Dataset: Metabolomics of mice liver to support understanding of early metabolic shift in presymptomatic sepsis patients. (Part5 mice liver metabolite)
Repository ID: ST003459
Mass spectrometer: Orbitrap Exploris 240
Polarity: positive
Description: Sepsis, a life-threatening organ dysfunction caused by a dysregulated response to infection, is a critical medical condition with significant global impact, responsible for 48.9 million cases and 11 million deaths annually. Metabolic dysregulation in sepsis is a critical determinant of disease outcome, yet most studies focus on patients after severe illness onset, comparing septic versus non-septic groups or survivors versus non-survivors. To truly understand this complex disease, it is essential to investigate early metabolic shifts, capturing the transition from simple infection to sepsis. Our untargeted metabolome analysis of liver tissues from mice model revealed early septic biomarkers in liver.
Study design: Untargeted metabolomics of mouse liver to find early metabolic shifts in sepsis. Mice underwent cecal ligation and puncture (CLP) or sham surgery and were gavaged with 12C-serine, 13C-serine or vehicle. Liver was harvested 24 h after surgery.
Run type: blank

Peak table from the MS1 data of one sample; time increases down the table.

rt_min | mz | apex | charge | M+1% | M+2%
14.23 | 200.164 | 5.7e4 | - | - | -
14.23 | 142.123 | 5.3e4 | - | - | -
14.23 | 336.311 | 5.2e4 | - | - | -
14.24 | 548.452 | 3.0e5 | - | - | -
14.24 | 489.315 | 6.6e4 | - | - | -
14.24 | 119.086 | 6.4e4 | - | - | -
14.24 | 88.021 | 6.0e4 | - | - | -
14.24 | 89.964 | 5.7e4 | - | - | -
14.25 | 469.296 | 8.7e4 | - | - | -
14.25 | 85.101 | 5.9e4 | - | - | -
14.25 | 328.012 | 5.7e4 | - | - | -
14.25 | 215.070 | 5.5e4 | - | - | -
14.26 | 518.813 | 8.0e4 | - | - | -
14.26 | 445.288 | 6.7e4 | - | - | -
14.26 | 440.870 | 6.1e4 | - | - | -
14.26 | 600.698 | 5.9e4 | - | - | -
14.26 | 230.890 | 5.6e4 | - | - | -
14.26 | 309.227 | 5.2e4 | - | - | -
14.27 | 103.075 | 6.8e4 | - | - | -
14.27 | 804.490 | 6.5e4 | - | - | -
14.27 | 760.464 | 6.5e4 | - | - | -
14.27 | 237.221 | 6.1e4 | - | - | -
14.27 | 716.437 | 5.8e4 | - | - | -
14.27 | 196.126 | 5.8e4 | - | - | -
14.27 | 93.070 | 5.7e4 | - | - | -
14.27 | 148.977 | 5.4e4 | - | - | -
14.28 | 549.455 | 1.1e5 | - | - | -
14.28 | 127.112 | 7.7e4 | - | - | -
14.28 | 142.086 | 6.9e4 | - | - | -
14.28 | 155.047 | 5.6e4 | - | - | -
14.28 | 563.467 | 5.4e4 | - | - | -
14.28 | 330.009 | 4.8e4 | - | - | -
14.29 | 448.350 | 7.3e4 | - | - | -
14.29 | 207.174 | 6.5e4 | - | - | -
14.29 | 225.185 | 5.8e4 | - | - | -
14.30 | 237.148 | 4.7e4 | - | - | -
14.31 | 154.123 | 5.4e4 | - | - | -
14.31 | 569.382 | 5.1e4 | - | - | -
14.33 | 315.134 | 7.7e4 | - | - | -
14.33 | 365.303 | 6.8e4 | - | - | -
14.33 | 481.817 | 6.6e4 | - | - | -
14.34 | 457.329 | 6.9e4 | - | - | -
14.34 | 472.780 | 5.2e4 | - | - | -
14.35 | 380.301 | 8.1e4 | - | - | -
14.35 | 343.296 | 7.0e4 | - | - | -
14.35 | 614.484 | 6.7e4 | - | - | -
14.35 | 397.272 | 6.7e4 | - | - | -
14.35 | 591.496 | 6.6e4 | - | - | -
14.35 | 135.102 | 6.1e4 | - | - | -
14.35 | 156.102 | 5.5e4 | - | - | -
14.36 | 565.855 | 7.1e4 | - | - | -
14.36 | 422.311 | 6.7e4 | - | - | -
14.36 | 88.022 | 6.1e4 | - | - | -
14.36 | 184.144 | 5.5e4 | - | - | -
14.37 | 369.384 | 9.5e4 | - | - | -
14.37 | 691.351 | 7.6e4 | - | - | -
14.37 | 163.075 | 7.5e4 | - | - | -
14.37 | 246.862 | 7.2e4 | - | - | -
14.37 | 237.221 | 5.9e4 | - | - | -
14.37 | 129.048 | 5.2e4 | - | - | -
14.38 | 394.352 | 7.6e4 | - | - | -
14.38 | 521.829 | 7.5e4 | - | - | -
14.38 | 496.421 | 6.6e4 | - | - | -
14.38 | 187.133 | 6.4e4 | - | - | -
14.38 | 511.328 | 6.0e4 | - | - | -
14.38 | 157.085 | 5.8e4 | - | - | -
14.39 | 215.126 | 7.3e4 | - | - | -
14.39 | 700.428 | 6.1e4 | - | - | -
14.39 | 529.332 | 5.7e4 | - | - | -
14.40 | 313.178 | 8.1e4 | - | - | -
14.40 | 215.070 | 7.2e4 | - | - | -
14.40 | 218.211 | 7.1e4 | - | - | -
14.40 | 187.096 | 6.4e4 | - | - | -
14.40 | 402.358 | 6.1e4 | - | - | -
14.40 | 211.094 | 6.0e4 | - | - | -
14.40 | 230.183 | 6.0e4 | - | - | -
14.40 | 202.144 | 5.5e4 | - | - | -
14.40 | 348.311 | 5.3e4 | - | - | -
14.41 | 341.269 | 7.4e4 | - | - | -
14.41 | 150.112 | 6.5e4 | - | - | -
14.41 | 193.159 | 6.5e4 | - | - | -
14.41 | 363.251 | 6.1e4 | - | - | -
14.41 | 456.441 | 5.8e4 | - | - | -
14.41 | 152.107 | 5.2e4 | - | - | -
14.42 | 632.277 | 3.4e5 | - | - | -
14.42 | 220.935 | 8.2e4 | - | - | -
14.42 | 287.149 | 7.2e4 | - | - | -
14.42 | 184.133 | 7.0e4 | - | - | -
14.42 | 444.254 | 5.8e4 | - | - | -
14.43 | 229.143 | 1.0e5 | - | - | -
14.43 | 282.204 | 7.1e4 | - | - | -
14.43 | 265.180 | 7.0e4 | - | - | -
14.43 | 123.055 | 6.5e4 | - | - | -
14.43 | 268.227 | 6.1e4 | - | - | -
14.45 | 671.237 | 1.1e5 | - | - | -
14.45 | 475.173 | 1.1e5 | - | - | -
14.45 | 371.226 | 8.5e4 | - | - | -
14.45 | 207.159 | 7.4e4 | - | - | -
14.45 | 326.147 | 6.6e4 | - | - | -
14.46 | 633.280 | 1.3e5 | - | - | -
